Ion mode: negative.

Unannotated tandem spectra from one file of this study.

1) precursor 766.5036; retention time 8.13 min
strong (>30%): 279.2333 766.5065

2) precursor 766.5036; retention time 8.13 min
strong (>30%): 279.2333 766.5043

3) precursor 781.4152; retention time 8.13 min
strong (>30%): 781.4155

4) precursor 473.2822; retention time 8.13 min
strong (>30%): 469.2840 473.2828
medium (5-30%): 470.2885

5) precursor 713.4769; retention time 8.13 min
strong (>30%): 713.4771

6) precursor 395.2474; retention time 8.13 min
strong (>30%): 395.2478
medium (5-30%): 96.9603

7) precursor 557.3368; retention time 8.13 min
strong (>30%): 557.3375
medium (5-30%): 96.9602

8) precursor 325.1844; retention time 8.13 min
strong (>30%): 115.9208 116.9285
medium (5-30%): 113.9263 116.9210 117.9286 132.9236
weak (<5%): 114.9342

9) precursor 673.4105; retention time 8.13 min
strong (>30%): 152.9960 255.2335 391.2262
medium (5-30%): 96.9694 256.2368 257.2397 279.2338 280.2368 281.2489 392.2296 393.2323 409.2362 417.2406 627.4043
weak (<5%): 153.9993 410.2399 411.2436

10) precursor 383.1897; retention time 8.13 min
strong (>30%): 99.9260 115.9210 116.9288 383.1906
medium (5-30%): 337.3481

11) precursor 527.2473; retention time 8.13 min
strong (>30%): 99.9260 115.9209 116.9287 527.2476
weak (<5%): 96.9603

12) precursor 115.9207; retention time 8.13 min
strong (>30%): 115.9207
medium (5-30%): 99.9258

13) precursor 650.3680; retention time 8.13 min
strong (>30%): 650.3684

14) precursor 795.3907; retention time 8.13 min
strong (>30%): 795.3912

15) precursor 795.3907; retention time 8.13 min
strong (>30%): 196.8949 795.3918
medium (5-30%): 78.9588 178.8844 180.9001
weak (<5%): 179.8921 457.1089

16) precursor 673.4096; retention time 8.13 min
strong (>30%): 152.9958 255.2331 256.2363 391.2256 627.4041
medium (5-30%): 96.9696 257.2393 279.2329 280.2364 281.2477 392.2292 393.2321 409.2363 410.2399 411.2424 417.2397
weak (<5%): 153.9990

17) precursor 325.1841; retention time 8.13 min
strong (>30%): 325.1846
medium (5-30%): 325.2740

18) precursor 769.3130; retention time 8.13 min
strong (>30%): 279.2330 733.3364
medium (5-30%): 152.9959 194.9005 196.8949 623.4085 659.3859 661.3840 695.3623 697.3594 731.3391
weak (<5%): 176.8900 255.2332 280.2364 281.2477

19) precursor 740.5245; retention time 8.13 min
strong (>30%): 740.5243

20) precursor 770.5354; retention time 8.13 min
strong (>30%): 770.5359

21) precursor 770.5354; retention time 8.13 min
strong (>30%): 279.2333 770.5404
medium (5-30%): 196.8951 255.2333 281.2488
weak (<5%): 152.9959 178.8846 194.9006 280.2366 283.2646 293.2127 660.3898 698.3639 734.3400

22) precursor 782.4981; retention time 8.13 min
strong (>30%): 782.4982

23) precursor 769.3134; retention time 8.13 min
strong (>30%): 194.9006 279.2333 659.3856 697.3609 733.3373 769.3243
medium (5-30%): 152.9959 176.8900 196.8950 280.2366 281.2479 282.2523 623.4105 661.3848 695.3633 731.3399

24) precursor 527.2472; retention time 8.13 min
strong (>30%): 115.9210 116.9288 527.2474
medium (5-30%): 99.9260
weak (<5%): 125.0974 168.9601 283.2647

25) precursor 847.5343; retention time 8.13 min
strong (>30%): 847.5344

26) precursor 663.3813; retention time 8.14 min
strong (>30%): 383.1899 663.3814
medium (5-30%): 381.1953 384.1924

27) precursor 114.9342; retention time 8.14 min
strong (>30%): 114.9342

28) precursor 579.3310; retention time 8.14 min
strong (>30%): 115.9208 116.9286
medium (5-30%): 100.9337 113.9264 116.9211 117.9287 132.9236 383.1899 579.3311
weak (<5%): 114.9342

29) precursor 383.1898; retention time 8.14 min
strong (>30%): 115.9208 116.9285
medium (5-30%): 100.9337 113.9263 116.9211 117.9286 383.1899
weak (<5%): 114.9342

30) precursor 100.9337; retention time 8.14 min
strong (>30%): 100.9337
weak (<5%): 98.9392

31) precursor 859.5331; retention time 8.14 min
strong (>30%): 859.5333

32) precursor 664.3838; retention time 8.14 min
strong (>30%): 78.9590 125.0975 187.0979 196.8951 664.3831
medium (5-30%): 197.8952

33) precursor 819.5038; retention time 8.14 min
strong (>30%): 819.5036

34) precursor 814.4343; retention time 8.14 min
strong (>30%): 714.5088 715.5122
medium (5-30%): 716.5156 814.4344

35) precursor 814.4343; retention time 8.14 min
strong (>30%): 78.9590 99.9259 196.8951 814.4296
medium (5-30%): 114.9494 115.9208 141.9602 152.9960 178.8846 179.8923 180.9006 255.2333 279.2332 391.2259 754.3895 796.4240
weak (<5%): 96.9697 671.4662

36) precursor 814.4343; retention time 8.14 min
strong (>30%): 78.9590 99.9259 196.8948 814.4309
medium (5-30%): 114.9493 115.9207 116.9285 141.9601 152.9958 179.8922 180.9003 255.2329 279.2329 754.3892 796.4215

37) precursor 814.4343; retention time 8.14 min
strong (>30%): 78.9589 196.8951 814.4289
medium (5-30%): 99.9258 114.9492 115.9208 141.9601 152.9960 179.8923 180.9005 255.2333 279.2330 754.3892 796.4205

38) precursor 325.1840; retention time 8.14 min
strong (>30%): 183.0119 325.1843

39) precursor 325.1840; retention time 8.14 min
strong (>30%): 183.0122 325.1844

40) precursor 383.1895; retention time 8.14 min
strong (>30%): 383.1904
medium (5-30%): 99.9258 115.9207 116.9286
weak (<5%): 337.3470 355.3218

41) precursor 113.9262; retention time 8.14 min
strong (>30%): 113.9263
medium (5-30%): 97.9313

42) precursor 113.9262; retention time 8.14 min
strong (>30%): 113.9263
medium (5-30%): 97.9313

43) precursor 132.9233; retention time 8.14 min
strong (>30%): 115.9207

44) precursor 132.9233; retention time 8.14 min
strong (>30%): 115.9208

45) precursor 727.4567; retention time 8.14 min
strong (>30%): 727.4569

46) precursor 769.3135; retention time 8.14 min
strong (>30%): 115.9208 116.9285
medium (5-30%): 100.9337 113.9263 116.9210 117.9287 132.9236 383.1899 579.3311 663.3814 665.3782 673.4098 766.5044 769.3135
weak (<5%): 114.9342 674.4133 675.4072 767.3169

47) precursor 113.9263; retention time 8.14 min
strong (>30%): 113.9265
medium (5-30%): 97.9315

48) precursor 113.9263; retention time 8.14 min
strong (>30%): 113.9265
medium (5-30%): 97.9315

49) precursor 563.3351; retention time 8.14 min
strong (>30%): 152.9958 255.2330 563.3289
medium (5-30%): 391.2259

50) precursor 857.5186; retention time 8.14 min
strong (>30%): 857.5192

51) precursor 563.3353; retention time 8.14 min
strong (>30%): 563.3354

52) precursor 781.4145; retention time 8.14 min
strong (>30%): 781.4052
medium (5-30%): 78.9589 165.1286 183.1392 227.1291 241.0120 255.2332 279.2331 280.2366
weak (<5%): 152.9960

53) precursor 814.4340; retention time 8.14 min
strong (>30%): 814.4266
medium (5-30%): 78.9589 141.9603 152.9960 179.8925 196.8952 255.2332 279.2331 754.3889 768.5635
weak (<5%): 99.9259 115.9208 796.4199

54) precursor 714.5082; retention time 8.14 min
strong (>30%): 255.2330 279.2329 714.5038
medium (5-30%): 280.2362

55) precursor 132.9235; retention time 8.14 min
strong (>30%): 115.9209
medium (5-30%): 132.9236

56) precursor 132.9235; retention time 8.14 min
strong (>30%): 115.9209
medium (5-30%): 132.9234

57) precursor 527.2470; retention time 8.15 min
strong (>30%): 115.9207 116.9285
medium (5-30%): 100.9336 113.9262 116.9209 117.9286 383.1895 527.2470
weak (<5%): 384.1921

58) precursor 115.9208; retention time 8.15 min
strong (>30%): 115.9208
medium (5-30%): 99.9259

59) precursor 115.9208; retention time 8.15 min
strong (>30%): 115.9210
medium (5-30%): 99.9260

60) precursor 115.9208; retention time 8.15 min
strong (>30%): 115.9210
medium (5-30%): 99.9260

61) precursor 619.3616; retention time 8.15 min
strong (>30%): 619.3619

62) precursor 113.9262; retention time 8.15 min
strong (>30%): 113.9264
medium (5-30%): 97.9314

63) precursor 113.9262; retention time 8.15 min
strong (>30%): 113.9264
medium (5-30%): 97.9314

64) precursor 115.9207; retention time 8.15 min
strong (>30%): 115.9208
medium (5-30%): 99.9258

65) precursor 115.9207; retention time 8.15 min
strong (>30%): 115.9209
medium (5-30%): 99.9259

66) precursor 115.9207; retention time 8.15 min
strong (>30%): 115.9207
medium (5-30%): 99.9258

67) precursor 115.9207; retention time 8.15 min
strong (>30%): 115.9206
medium (5-30%): 99.9258

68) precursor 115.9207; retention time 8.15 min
strong (>30%): 115.9207
medium (5-30%): 99.9258

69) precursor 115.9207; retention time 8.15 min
strong (>30%): 115.9208
medium (5-30%): 99.9258

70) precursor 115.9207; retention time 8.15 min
strong (>30%): 115.9208
medium (5-30%): 99.9258

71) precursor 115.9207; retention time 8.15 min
strong (>30%): 115.9207
medium (5-30%): 99.9258

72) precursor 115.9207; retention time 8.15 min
strong (>30%): 115.9207
medium (5-30%): 99.9258

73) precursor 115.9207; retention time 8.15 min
strong (>30%): 115.9207
medium (5-30%): 99.9258

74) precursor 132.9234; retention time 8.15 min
strong (>30%): 115.9209
medium (5-30%): 132.9236
